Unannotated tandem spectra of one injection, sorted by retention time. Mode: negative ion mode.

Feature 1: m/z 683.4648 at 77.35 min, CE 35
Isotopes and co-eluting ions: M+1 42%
Mz 255.285 rel_int 100
Mz 277.340 rel_int 89
Mz 279.174 rel_int 35
Mz 279.870 rel_int 25
Mz 664.819 rel_int 20
Mz 457.095 rel_int 20
Mz 623.058 rel_int 17
Mz 656.611 rel_int 16
Mz 625.550 rel_int 15
Mz 621.627 rel_int 14
Mz 653.979 rel_int 13
Mz 423.384 rel_int 13
Mz 452.371 rel_int 12
Mz 620.254 rel_int 12
Mz 647.361 rel_int 10
Mz 668.159 rel_int 9
Mz 527.702 rel_int 9
Mz 403.320 rel_int 9
Mz 661.327 rel_int 9
Mz 643.952 rel_int 9
Mz 587.111 rel_int 9
Mz 477.943 rel_int 9
Mz 572.861 rel_int 9
Mz 643.107 rel_int 8
Mz 233.280 rel_int 8
Mz 509.405 rel_int 8
Mz 538.387 rel_int 8
Mz 562.505 rel_int 7
Mz 510.398 rel_int 7
Mz 398.056 rel_int 7
Mz 663.004 rel_int 7
Mz 555.047 rel_int 6
Mz 613.350 rel_int 6
Mz 462.883 rel_int 6
Mz 259.225 rel_int 6
Mz 429.026 rel_int 6

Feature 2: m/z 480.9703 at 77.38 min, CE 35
Mz 463.246 rel_int 100
Mz 331.176 rel_int 42
Mz 437.157 rel_int 37
Mz 419.369 rel_int 29
Mz 218.895 rel_int 24
Mz 464.549 rel_int 23
Mz 435.328 rel_int 22
Mz 434.067 rel_int 22
Mz 168.936 rel_int 22
Mz 447.344 rel_int 21
Mz 462.119 rel_int 18
Mz 212.942 rel_int 15
Mz 384.265 rel_int 14
Mz 445.064 rel_int 13
Mz 281.066 rel_int 13
Mz 420.238 rel_int 13
Mz 412.187 rel_int 12
Mz 421.681 rel_int 12
Mz 406.435 rel_int 11
Mz 383.332 rel_int 10
Mz 408.381 rel_int 10
Mz 461.344 rel_int 10
Mz 436.110 rel_int 9
Mz 231.098 rel_int 9
Mz 226.951 rel_int 8
Mz 459.362 rel_int 8
Mz 245.048 rel_int 8
Mz 356.202 rel_int 8
Mz 444.431 rel_int 7
Mz 395.465 rel_int 7
Mz 275.141 rel_int 6
Mz 369.444 rel_int 6
Mz 442.078 rel_int 5
Mz 443.296 rel_int 5
Mz 388.024 rel_int 5
Mz 379.328 rel_int 5

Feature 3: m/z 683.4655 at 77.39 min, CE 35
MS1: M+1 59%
Mz 277.259 rel_int 100
Mz 423.345 rel_int 29
Mz 255.283 rel_int 18
Mz 663.145 rel_int 13
Mz 639.262 rel_int 13
Mz 619.910 rel_int 10
Mz 279.257 rel_int 9
Mz 623.441 rel_int 8
Mz 579.812 rel_int 8
Mz 280.117 rel_int 5
Mz 667.316 rel_int 5
Mz 557.491 rel_int 5
Mz 536.360 rel_int 5
Mz 421.287 rel_int 5
Mz 391.758 rel_int 5
Mz 664.788 rel_int 5
Mz 598.993 rel_int 4
Mz 545.028 rel_int 4
Mz 624.186 rel_int 4
Mz 458.877 rel_int 4
Mz 558.125 rel_int 4
Mz 407.083 rel_int 3
Mz 585.609 rel_int 3
Mz 498.591 rel_int 3
Mz 358.780 rel_int 3
Mz 636.703 rel_int 3
Mz 445.329 rel_int 2
Mz 567.682 rel_int 2
Mz 541.362 rel_int 2
Mz 626.226 rel_int 2
Mz 446.062 rel_int 2
Mz 555.733 rel_int 2
Mz 665.544 rel_int 2
Mz 583.401 rel_int 2
Mz 666.395 rel_int 2
Mz 651.693 rel_int 2

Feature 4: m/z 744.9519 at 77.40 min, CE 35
Mz 508.297 rel_int 100
Mz 507.260 rel_int 65
Mz 680.974 rel_int 53
Mz 279.195 rel_int 9
Mz 278.293 rel_int 6
Mz 256.319 rel_int 5
Mz 277.297 rel_int 4
Mz 508.991 rel_int 4
Mz 484.383 rel_int 3
Mz 700.633 rel_int 3
Mz 726.889 rel_int 2
Mz 413.222 rel_int 2
Mz 672.221 rel_int 2
Mz 725.209 rel_int 2
Mz 414.189 rel_int 2
Mz 416.312 rel_int 2
Mz 483.322 rel_int 2
Mz 253.254 rel_int 1
Mz 488.287 rel_int 1
Mz 628.456 rel_int 1
Mz 670.219 rel_int 1
Mz 655.563 rel_int 1

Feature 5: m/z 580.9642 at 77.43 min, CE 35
Mz 281.162 rel_int 100
Mz 381.107 rel_int 91
Mz 562.981 rel_int 65
Mz 535.376 rel_int 53
Mz 331.087 rel_int 51
Mz 534.364 rel_int 48
Mz 319.120 rel_int 45
Mz 537.421 rel_int 37
Mz 269.079 rel_int 37
Mz 536.399 rel_int 35
Mz 483.891 rel_int 33
Mz 219.059 rel_int 30
Mz 518.676 rel_int 26
Mz 492.371 rel_int 25
Mz 487.778 rel_int 24
Mz 543.204 rel_int 24
Mz 431.147 rel_int 24
Mz 501.493 rel_int 22
Mz 359.035 rel_int 17
Mz 448.414 rel_int 16
Mz 415.274 rel_int 16
Mz 482.366 rel_int 15
Mz 449.498 rel_int 14
Mz 561.333 rel_int 13
Mz 545.475 rel_int 13
Mz 485.378 rel_int 13
Mz 505.726 rel_int 13
Mz 439.235 rel_int 12
Mz 231.124 rel_int 11
Mz 221.847 rel_int 10
Mz 323.308 rel_int 10
Mz 496.120 rel_int 10
Mz 541.735 rel_int 8
Mz 509.111 rel_int 8
Mz 411.144 rel_int 8
Mz 370.275 rel_int 8

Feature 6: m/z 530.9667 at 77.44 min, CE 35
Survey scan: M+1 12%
Mz 331.162 rel_int 100
Mz 512.330 rel_int 44
Mz 495.473 rel_int 42
Mz 281.017 rel_int 39
Mz 461.052 rel_int 25
Mz 513.217 rel_int 19
Mz 479.366 rel_int 17
Mz 485.495 rel_int 16
Mz 496.370 rel_int 16
Mz 526.494 rel_int 16
Mz 484.351 rel_int 15
Mz 471.831 rel_int 14
Mz 514.451 rel_int 13
Mz 491.075 rel_int 11
Mz 480.385 rel_int 11
Mz 434.099 rel_int 10
Mz 494.193 rel_int 8
Mz 510.893 rel_int 8
Mz 168.988 rel_int 8
Mz 359.204 rel_int 8
Mz 465.293 rel_int 7
Mz 459.086 rel_int 7
Mz 524.384 rel_int 7
Mz 231.214 rel_int 6
Mz 487.200 rel_int 6
Mz 267.290 rel_int 6
Mz 220.066 rel_int 6
Mz 255.900 rel_int 6
Mz 515.067 rel_int 6
Mz 268.954 rel_int 6
Mz 440.288 rel_int 5
Mz 523.260 rel_int 5
Mz 162.930 rel_int 5
Mz 181.218 rel_int 5
Mz 462.145 rel_int 5
Mz 342.197 rel_int 5

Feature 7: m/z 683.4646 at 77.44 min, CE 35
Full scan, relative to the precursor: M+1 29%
Mz 277.312 rel_int 100
Mz 255.261 rel_int 82
Mz 279.316 rel_int 67
Mz 319.360 rel_int 17
Mz 275.201 rel_int 15
Mz 423.369 rel_int 14
Mz 663.249 rel_int 13
Mz 667.690 rel_int 13
Mz 595.054 rel_int 12
Mz 610.918 rel_int 11
Mz 659.758 rel_int 11
Mz 439.335 rel_int 11
Mz 449.721 rel_int 11
Mz 353.414 rel_int 10
Mz 498.412 rel_int 10
Mz 569.311 rel_int 10
Mz 526.255 rel_int 8
Mz 643.188 rel_int 8
Mz 665.202 rel_int 7
Mz 539.249 rel_int 7
Mz 664.453 rel_int 7
Mz 281.224 rel_int 6
Mz 397.266 rel_int 6
Mz 515.193 rel_int 5
Mz 485.361 rel_int 5
Mz 495.232 rel_int 5
Mz 401.194 rel_int 5
Mz 666.949 rel_int 5
Mz 609.260 rel_int 5
Mz 553.415 rel_int 5
Mz 235.170 rel_int 4
Mz 549.612 rel_int 4
Mz 637.810 rel_int 4
Mz 523.297 rel_int 4
Mz 636.567 rel_int 4
Mz 292.996 rel_int 4

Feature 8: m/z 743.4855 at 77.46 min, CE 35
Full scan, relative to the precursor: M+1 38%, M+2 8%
Mz 681.025 rel_int 100
Mz 508.451 rel_int 21
Mz 509.366 rel_int 20
Mz 507.379 rel_int 13
Mz 279.077 rel_int 6
Mz 280.299 rel_int 4
Mz 725.031 rel_int 3
Mz 278.114 rel_int 3
Mz 728.183 rel_int 2
Mz 700.355 rel_int 2
Mz 718.028 rel_int 1
Mz 676.482 rel_int 1
Mz 465.157 rel_int 1
Mz 682.164 rel_int 1
Mz 660.363 rel_int 1
Mz 427.137 rel_int 1
Mz 282.804 rel_int 1
Mz 691.369 rel_int 1
Mz 702.086 rel_int 1
Mz 648.384 rel_int 1

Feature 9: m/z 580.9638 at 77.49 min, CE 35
Mz 381.042 rel_int 100
Mz 331.013 rel_int 85
Mz 563.320 rel_int 63
Mz 281.112 rel_int 39
Mz 168.940 rel_int 34
Mz 562.279 rel_int 34
Mz 536.576 rel_int 33
Mz 490.556 rel_int 30
Mz 535.183 rel_int 28
Mz 537.235 rel_int 25
Mz 553.271 rel_int 19
Mz 319.160 rel_int 19
Mz 534.090 rel_int 18
Mz 388.323 rel_int 18
Mz 542.341 rel_int 16
Mz 501.344 rel_int 15
Mz 531.174 rel_int 14
Mz 230.910 rel_int 14
Mz 336.174 rel_int 14
Mz 343.372 rel_int 14
Mz 520.297 rel_int 14
Mz 359.101 rel_int 13
Mz 566.419 rel_int 13
Mz 331.744 rel_int 13
Mz 446.477 rel_int 12
Mz 311.052 rel_int 12
Mz 502.401 rel_int 11
Mz 561.643 rel_int 11
Mz 512.999 rel_int 11
Mz 484.212 rel_int 11
Mz 492.901 rel_int 10
Mz 489.491 rel_int 10
Mz 421.468 rel_int 10
Mz 281.936 rel_int 9
Mz 431.103 rel_int 9
Mz 443.320 rel_int 9

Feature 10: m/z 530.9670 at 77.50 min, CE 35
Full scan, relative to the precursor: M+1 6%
Mz 331.149 rel_int 100
Mz 280.953 rel_int 75
Mz 494.222 rel_int 60
Mz 513.279 rel_int 45
Mz 426.101 rel_int 43
Mz 433.966 rel_int 43
Mz 269.116 rel_int 40
Mz 318.392 rel_int 39
Mz 496.507 rel_int 35
Mz 512.352 rel_int 33
Mz 380.875 rel_int 33
Mz 329.172 rel_int 32
Mz 471.444 rel_int 31
Mz 250.025 rel_int 31
Mz 219.055 rel_int 30
Mz 360.006 rel_int 30
Mz 484.451 rel_int 30
Mz 487.473 rel_int 29
Mz 511.088 rel_int 29
Mz 434.939 rel_int 29
Mz 241.073 rel_int 28
Mz 342.384 rel_int 27
Mz 168.888 rel_int 23
Mz 403.395 rel_int 20
Mz 486.248 rel_int 19
Mz 242.947 rel_int 19
Mz 463.222 rel_int 19
Mz 428.104 rel_int 19
Mz 380.183 rel_int 18
Mz 480.417 rel_int 18
Mz 301.101 rel_int 16
Mz 516.620 rel_int 15
Mz 467.474 rel_int 15
Mz 438.887 rel_int 14
Mz 204.821 rel_int 13
Mz 399.324 rel_int 11

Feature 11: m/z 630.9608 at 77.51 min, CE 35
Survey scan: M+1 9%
Mz 480.988 rel_int 100
Mz 414.295 rel_int 70
Mz 430.837 rel_int 65
Mz 612.915 rel_int 57
Mz 581.493 rel_int 53
Mz 611.004 rel_int 45
Mz 331.080 rel_int 40
Mz 583.612 rel_int 34
Mz 380.998 rel_int 33
Mz 525.252 rel_int 32
Mz 596.662 rel_int 31
Mz 489.241 rel_int 31
Mz 280.935 rel_int 28
Mz 197.014 rel_int 26
Mz 319.100 rel_int 25
Mz 593.264 rel_int 25
Mz 530.137 rel_int 25
Mz 459.383 rel_int 24
Mz 268.930 rel_int 24
Mz 317.278 rel_int 22
Mz 587.059 rel_int 22
Mz 441.025 rel_int 20
Mz 344.242 rel_int 18
Mz 567.563 rel_int 16
Mz 315.175 rel_int 16
Mz 401.278 rel_int 16
Mz 241.124 rel_int 16
Mz 447.024 rel_int 14
Mz 403.226 rel_int 14
Mz 519.474 rel_int 13
Mz 232.289 rel_int 13
Mz 487.323 rel_int 13
Mz 595.027 rel_int 12
Mz 485.694 rel_int 11
Mz 512.776 rel_int 11
Mz 275.955 rel_int 11

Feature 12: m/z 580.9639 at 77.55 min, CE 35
Mz 281.022 rel_int 100
Mz 381.179 rel_int 99
Mz 562.432 rel_int 93
Mz 331.013 rel_int 81
Mz 563.358 rel_int 80
Mz 535.284 rel_int 79
Mz 537.053 rel_int 67
Mz 517.967 rel_int 38
Mz 382.838 rel_int 35
Mz 545.137 rel_int 30
Mz 478.879 rel_int 23
Mz 534.344 rel_int 18
Mz 455.287 rel_int 18
Mz 164.068 rel_int 17
Mz 405.111 rel_int 16
Mz 479.944 rel_int 16
Mz 518.790 rel_int 15
Mz 411.181 rel_int 15
Mz 402.120 rel_int 14
Mz 436.248 rel_int 14
Mz 168.951 rel_int 14
Mz 544.155 rel_int 14
Mz 221.136 rel_int 14
Mz 343.280 rel_int 13
Mz 485.190 rel_int 13
Mz 559.980 rel_int 13
Mz 218.918 rel_int 13
Mz 523.525 rel_int 12
Mz 299.067 rel_int 11
Mz 475.566 rel_int 11
Mz 566.573 rel_int 10
Mz 536.121 rel_int 9
Mz 357.108 rel_int 9
Mz 428.153 rel_int 9
Mz 282.150 rel_int 9
Mz 505.414 rel_int 8

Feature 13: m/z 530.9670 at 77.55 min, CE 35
Mz 380.883 rel_int 100
Mz 281.116 rel_int 99
Mz 434.200 rel_int 94
Mz 512.362 rel_int 89
Mz 330.875 rel_int 83
Mz 484.337 rel_int 65
Mz 471.228 rel_int 61
Mz 269.109 rel_int 55
Mz 486.128 rel_int 45
Mz 451.522 rel_int 38
Mz 494.369 rel_int 36
Mz 487.168 rel_int 33
Mz 513.510 rel_int 33
Mz 357.405 rel_int 32
Mz 443.545 rel_int 28
Mz 300.964 rel_int 26
Mz 319.037 rel_int 24
Mz 499.972 rel_int 23
Mz 418.277 rel_int 23
Mz 354.923 rel_int 22
Mz 515.427 rel_int 20
Mz 341.336 rel_int 19
Mz 271.204 rel_int 19
Mz 485.048 rel_int 19
Mz 285.133 rel_int 16
Mz 311.361 rel_int 16
Mz 473.482 rel_int 15
Mz 354.147 rel_int 14
Mz 295.275 rel_int 14
Mz 412.936 rel_int 14
Mz 509.163 rel_int 13
Mz 493.046 rel_int 13
Mz 257.228 rel_int 12
Mz 408.751 rel_int 12
Mz 185.080 rel_int 12
Mz 454.066 rel_int 11

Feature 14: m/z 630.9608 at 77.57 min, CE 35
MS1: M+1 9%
Mz 584.207 rel_int 100
Mz 381.110 rel_int 88
Mz 586.953 rel_int 64
Mz 613.544 rel_int 60
Mz 611.202 rel_int 54
Mz 494.066 rel_int 53
Mz 573.398 rel_int 46
Mz 331.230 rel_int 36
Mz 595.492 rel_int 34
Mz 587.696 rel_int 32
Mz 584.891 rel_int 27
Mz 318.874 rel_int 26
Mz 399.310 rel_int 22
Mz 570.751 rel_int 20
Mz 553.382 rel_int 19
Mz 401.102 rel_int 19
Mz 532.754 rel_int 19
Mz 383.235 rel_int 18
Mz 598.395 rel_int 17
Mz 562.737 rel_int 17
Mz 280.933 rel_int 17
Mz 243.261 rel_int 16
Mz 186.959 rel_int 15
Mz 289.181 rel_int 14
Mz 526.642 rel_int 13
Mz 592.067 rel_int 12
Mz 455.343 rel_int 11
Mz 566.221 rel_int 9
Mz 434.188 rel_int 8
Mz 564.689 rel_int 8
Mz 231.247 rel_int 8
Mz 443.005 rel_int 8
Mz 594.022 rel_int 5

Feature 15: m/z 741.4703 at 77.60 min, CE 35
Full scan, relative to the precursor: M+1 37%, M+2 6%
Mz 505.314 rel_int 100
Mz 277.337 rel_int 13
Mz 487.350 rel_int 3
Mz 697.542 rel_int 2
Mz 669.368 rel_int 1
Mz 723.129 rel_int 1
Mz 695.175 rel_int 1
Mz 721.125 rel_int 1

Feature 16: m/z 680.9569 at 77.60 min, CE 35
Mz 620.319 rel_int 100
Mz 380.968 rel_int 96
Mz 633.989 rel_int 74
Mz 419.036 rel_int 46
Mz 661.007 rel_int 41
Mz 370.346 rel_int 40
Mz 608.649 rel_int 39
Mz 330.937 rel_int 37
Mz 662.641 rel_int 33
Mz 431.134 rel_int 31
Mz 570.869 rel_int 30
Mz 579.567 rel_int 29
Mz 623.448 rel_int 29
Mz 281.186 rel_int 28
Mz 219.249 rel_int 26
Mz 387.186 rel_int 25
Mz 252.136 rel_int 25
Mz 279.263 rel_int 25
Mz 599.578 rel_int 25
Mz 641.181 rel_int 21
Mz 644.462 rel_int 19
Mz 525.971 rel_int 18
Mz 261.295 rel_int 18
Mz 604.578 rel_int 16
Mz 632.902 rel_int 16
Mz 476.736 rel_int 16
Mz 648.796 rel_int 15
Mz 277.174 rel_int 15
Mz 663.457 rel_int 15
Mz 369.254 rel_int 14
Mz 657.030 rel_int 13
Mz 243.933 rel_int 13
Mz 469.136 rel_int 13
Mz 243.132 rel_int 13
Mz 329.315 rel_int 12
Mz 200.157 rel_int 11

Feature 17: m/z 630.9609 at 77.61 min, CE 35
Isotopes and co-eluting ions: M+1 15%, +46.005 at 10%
Mz 281.036 rel_int 100
Mz 584.964 rel_int 99
Mz 381.016 rel_int 48
Mz 318.868 rel_int 47
Mz 587.118 rel_int 42
Mz 612.441 rel_int 35
Mz 454.188 rel_int 32
Mz 279.187 rel_int 26
Mz 611.092 rel_int 24
Mz 595.205 rel_int 22
Mz 263.100 rel_int 20
Mz 371.936 rel_int 18
Mz 343.355 rel_int 18
Mz 582.910 rel_int 16
Mz 571.351 rel_int 16
Mz 430.896 rel_int 16
Mz 293.150 rel_int 15
Mz 573.303 rel_int 15
Mz 387.334 rel_int 13
Mz 330.846 rel_int 12
Mz 305.195 rel_int 12
Mz 491.545 rel_int 12
Mz 578.895 rel_int 12
Mz 426.506 rel_int 11
Mz 510.094 rel_int 9
Mz 416.490 rel_int 9
Mz 607.956 rel_int 9
Mz 572.414 rel_int 8
Mz 493.430 rel_int 8
Mz 596.936 rel_int 7
Mz 585.992 rel_int 6
Mz 205.894 rel_int 5
Mz 396.085 rel_int 5
Mz 425.054 rel_int 4

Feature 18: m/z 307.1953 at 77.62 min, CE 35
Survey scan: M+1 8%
Mz 96.921 rel_int 100
Mz 288.979 rel_int 53
Mz 263.123 rel_int 36
Mz 223.249 rel_int 12
Mz 245.250 rel_int 12
Mz 209.137 rel_int 7
Mz 290.824 rel_int 7
Mz 249.145 rel_int 6
Mz 152.964 rel_int 3
Mz 251.177 rel_int 3
Mz 279.161 rel_int 2
Mz 221.090 rel_int 2
Mz 264.996 rel_int 2
Mz 111.056 rel_int 2
Mz 249.894 rel_int 2
Mz 264.045 rel_int 2
Mz 219.185 rel_int 1
Mz 241.094 rel_int 1
Mz 237.155 rel_int 1

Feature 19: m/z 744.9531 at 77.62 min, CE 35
Mz 508.373 rel_int 100
Mz 507.325 rel_int 84
Mz 681.043 rel_int 83
Mz 279.247 rel_int 17
Mz 278.330 rel_int 16
Mz 280.287 rel_int 11
Mz 255.307 rel_int 8
Mz 509.584 rel_int 6
Mz 256.242 rel_int 5
Mz 505.954 rel_int 4
Mz 701.061 rel_int 3
Mz 725.107 rel_int 3
Mz 277.166 rel_int 3
Mz 414.293 rel_int 3
Mz 604.399 rel_int 3
Mz 412.485 rel_int 3
Mz 416.339 rel_int 3
Mz 484.478 rel_int 3
Mz 637.139 rel_int 2
Mz 542.310 rel_int 2
Mz 259.250 rel_int 2
Mz 726.763 rel_int 2
Mz 488.757 rel_int 2
Mz 413.237 rel_int 2
Mz 227.131 rel_int 2
Mz 490.413 rel_int 2
Mz 487.464 rel_int 2
Mz 275.184 rel_int 2
Mz 664.650 rel_int 1

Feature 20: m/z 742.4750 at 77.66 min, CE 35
Mz 505.297 rel_int 100
Mz 506.348 rel_int 51
Mz 696.287 rel_int 5
Mz 278.212 rel_int 4
Mz 412.391 rel_int 4
Mz 254.215 rel_int 3
Mz 711.169 rel_int 3
Mz 413.497 rel_int 3
Mz 277.324 rel_int 2
Mz 698.155 rel_int 2
Mz 679.146 rel_int 2
Mz 455.151 rel_int 2
Mz 430.473 rel_int 2
Mz 253.132 rel_int 2
Mz 271.076 rel_int 2
Mz 279.256 rel_int 2
Mz 722.891 rel_int 2
Mz 674.087 rel_int 2
Mz 699.556 rel_int 1
Mz 488.295 rel_int 1
Mz 226.927 rel_int 1
Mz 668.691 rel_int 1
Mz 724.741 rel_int 1

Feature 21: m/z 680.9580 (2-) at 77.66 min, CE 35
Mz 331.060 rel_int 100
Mz 637.316 rel_int 90
Mz 663.503 rel_int 62
Mz 523.335 rel_int 47
Mz 434.163 rel_int 46
Mz 611.995 rel_int 44
Mz 421.353 rel_int 42
Mz 664.160 rel_int 39
Mz 251.532 rel_int 38
Mz 653.179 rel_int 34
Mz 578.930 rel_int 34
Mz 525.455 rel_int 32
Mz 453.207 rel_int 32
Mz 410.403 rel_int 32
Mz 559.423 rel_int 31
Mz 481.146 rel_int 29
Mz 635.403 rel_int 28
Mz 601.833 rel_int 28
Mz 244.833 rel_int 28
Mz 463.075 rel_int 25
Mz 644.472 rel_int 24
Mz 431.263 rel_int 24
Mz 909.917 rel_int 23
Mz 645.708 rel_int 23
Mz 550.158 rel_int 23
Mz 477.542 rel_int 22
Mz 609.053 rel_int 21
Mz 423.413 rel_int 21
Mz 657.482 rel_int 20
Mz 531.118 rel_int 20
Mz 281.166 rel_int 20
Mz 616.790 rel_int 20
Mz 492.745 rel_int 20
Mz 646.373 rel_int 19
Mz 514.390 rel_int 17
Mz 641.243 rel_int 16

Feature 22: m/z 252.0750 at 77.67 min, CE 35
Mz 234.116 rel_int 100
Mz 223.243 rel_int 45
Mz 224.227 rel_int 24
Mz 183.046 rel_int 20
Mz 209.102 rel_int 14

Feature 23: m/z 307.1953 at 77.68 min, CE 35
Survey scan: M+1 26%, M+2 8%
Mz 96.932 rel_int 100
Mz 289.098 rel_int 45
Mz 263.181 rel_int 35
Mz 209.026 rel_int 10
Mz 223.137 rel_int 8
Mz 199.097 rel_int 7
Mz 248.971 rel_int 6
Mz 159.167 rel_int 5
Mz 263.932 rel_int 4
Mz 270.969 rel_int 4
Mz 251.188 rel_int 4
Mz 193.217 rel_int 3
Mz 221.015 rel_int 3
Mz 165.132 rel_int 2
Mz 162.971 rel_int 2
Mz 245.186 rel_int 2
Mz 123.142 rel_int 2
Mz 261.188 rel_int 2
Mz 266.128 rel_int 2
Mz 175.016 rel_int 1
Mz 266.983 rel_int 1

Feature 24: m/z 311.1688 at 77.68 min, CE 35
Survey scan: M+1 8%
Mz 182.951 rel_int 100
Mz 293.148 rel_int 69
Mz 267.088 rel_int 26
Mz 198.111 rel_int 26
Mz 197.003 rel_int 20
Mz 184.143 rel_int 16
Mz 247.225 rel_int 9
Mz 283.270 rel_int 7
Mz 169.930 rel_int 6
Mz 213.216 rel_int 5
Mz 226.159 rel_int 5
Mz 249.188 rel_int 5
Mz 253.039 rel_int 3
Mz 271.107 rel_int 3
Mz 243.141 rel_int 3
Mz 265.023 rel_int 3
Mz 170.998 rel_int 3
Mz 267.923 rel_int 2
Mz 211.167 rel_int 2
Mz 279.244 rel_int 2
Mz 239.241 rel_int 2
Mz 223.200 rel_int 2
Mz 214.116 rel_int 1
Mz 269.308 rel_int 1
Mz 237.248 rel_int 1
Mz 294.110 rel_int 1
Mz 248.308 rel_int 1
Mz 162.899 rel_int 1

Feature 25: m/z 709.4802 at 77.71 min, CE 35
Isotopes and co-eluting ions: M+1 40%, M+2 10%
Mz 279.251 rel_int 100
Mz 280.322 rel_int 27
Mz 448.336 rel_int 14
Mz 447.174 rel_int 13
Mz 674.652 rel_int 3
Mz 664.760 rel_int 3
Mz 642.885 rel_int 2
Mz 524.241 rel_int 2
Mz 691.047 rel_int 2
Mz 548.327 rel_int 1
Mz 680.611 rel_int 1
Mz 641.905 rel_int 1
Mz 676.530 rel_int 1
Mz 692.101 rel_int 1
Mz 580.763 rel_int 1
Mz 494.460 rel_int 1
Mz 445.234 rel_int 1

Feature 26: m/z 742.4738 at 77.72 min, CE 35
Mz 505.288 rel_int 100
Mz 506.362 rel_int 51
Mz 277.234 rel_int 7
Mz 695.858 rel_int 4
Mz 413.372 rel_int 3
Mz 412.267 rel_int 3
Mz 724.416 rel_int 3
Mz 414.075 rel_int 3
Mz 722.054 rel_int 2
Mz 674.392 rel_int 2
Mz 653.012 rel_int 2
Mz 701.927 rel_int 2
Mz 715.460 rel_int 2
Mz 658.230 rel_int 1
Mz 645.664 rel_int 1
Mz 596.417 rel_int 1
Mz 698.970 rel_int 1

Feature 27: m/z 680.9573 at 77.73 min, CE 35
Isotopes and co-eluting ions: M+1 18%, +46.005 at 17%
Mz 662.655 rel_int 100
Mz 419.103 rel_int 40
Mz 330.828 rel_int 39
Mz 634.362 rel_int 38
Mz 481.268 rel_int 37
Mz 381.001 rel_int 36
Mz 431.110 rel_int 29
Mz 279.282 rel_int 27
Mz 607.585 rel_int 26
Mz 269.180 rel_int 22
Mz 636.067 rel_int 22
Mz 569.211 rel_int 22
Mz 510.457 rel_int 21
Mz 409.499 rel_int 20
Mz 636.725 rel_int 19
Mz 244.053 rel_int 17
Mz 539.512 rel_int 17
Mz 552.783 rel_int 17
Mz 454.286 rel_int 16
Mz 526.813 rel_int 15
Mz 554.463 rel_int 15
Mz 307.345 rel_int 14
Mz 632.286 rel_int 14
Mz 329.335 rel_int 13
Mz 617.817 rel_int 12
Mz 603.393 rel_int 11
Mz 663.495 rel_int 10
Mz 533.397 rel_int 9
Mz 428.842 rel_int 9
Mz 411.462 rel_int 9
Mz 261.248 rel_int 8
Mz 469.170 rel_int 8
Mz 658.929 rel_int 8
Mz 637.539 rel_int 8
Mz 503.442 rel_int 8
Mz 576.661 rel_int 7

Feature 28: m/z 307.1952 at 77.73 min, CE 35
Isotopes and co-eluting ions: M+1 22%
Mz 96.982 rel_int 100
Mz 263.177 rel_int 70
Mz 289.205 rel_int 32
Mz 267.204 rel_int 15
Mz 265.281 rel_int 13
Mz 268.814 rel_int 8
Mz 202.915 rel_int 8
Mz 288.098 rel_int 5
Mz 221.178 rel_int 5
Mz 158.844 rel_int 5
Mz 287.146 rel_int 4
Mz 179.124 rel_int 3
Mz 245.169 rel_int 3
Mz 279.080 rel_int 3
Mz 292.043 rel_int 3
Mz 223.051 rel_int 3
Mz 213.189 rel_int 3
Mz 177.205 rel_int 3
Mz 184.816 rel_int 2

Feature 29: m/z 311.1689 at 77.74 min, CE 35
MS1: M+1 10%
Mz 182.976 rel_int 100
Mz 293.289 rel_int 69
Mz 311.167 rel_int 47
Mz 267.259 rel_int 28
Mz 196.972 rel_int 22
Mz 184.046 rel_int 21
Mz 198.059 rel_int 20
Mz 249.193 rel_int 13
Mz 253.191 rel_int 11
Mz 247.274 rel_int 10
Mz 211.131 rel_int 9
Mz 265.161 rel_int 9
Mz 295.061 rel_int 6
Mz 239.072 rel_int 4
Mz 251.092 rel_int 3
Mz 255.286 rel_int 3
Mz 165.155 rel_int 3
Mz 185.183 rel_int 3
Mz 282.800 rel_int 3
Mz 217.214 rel_int 2
Mz 213.115 rel_int 2
Mz 248.082 rel_int 2
Mz 124.918 rel_int 2
Mz 119.119 rel_int 2
Mz 243.085 rel_int 2
Mz 98.992 rel_int 2
Mz 170.182 rel_int 2
Mz 291.303 rel_int 2
Mz 240.222 rel_int 1
Mz 268.964 rel_int 1
Mz 190.941 rel_int 1
Mz 254.120 rel_int 1
Mz 279.125 rel_int 1
Mz 195.219 rel_int 1

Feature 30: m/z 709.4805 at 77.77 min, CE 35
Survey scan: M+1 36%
Mz 279.351 rel_int 100
Mz 280.327 rel_int 39
Mz 447.394 rel_int 10
Mz 448.161 rel_int 8
Mz 691.806 rel_int 7
Mz 691.131 rel_int 3
Mz 605.272 rel_int 3
Mz 568.663 rel_int 2
Mz 482.094 rel_int 2
Mz 692.662 rel_int 2
Mz 381.171 rel_int 2
Mz 641.438 rel_int 1
Mz 353.393 rel_int 1
Mz 689.934 rel_int 1
Mz 282.176 rel_int 1
Mz 478.277 rel_int 1
Mz 564.452 rel_int 1
Mz 457.368 rel_int 1

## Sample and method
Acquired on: LTQ-FT (Thermo Fisher Scientific)
Sample: blank or medium control
Dataset: LC-MS analysis of parsley
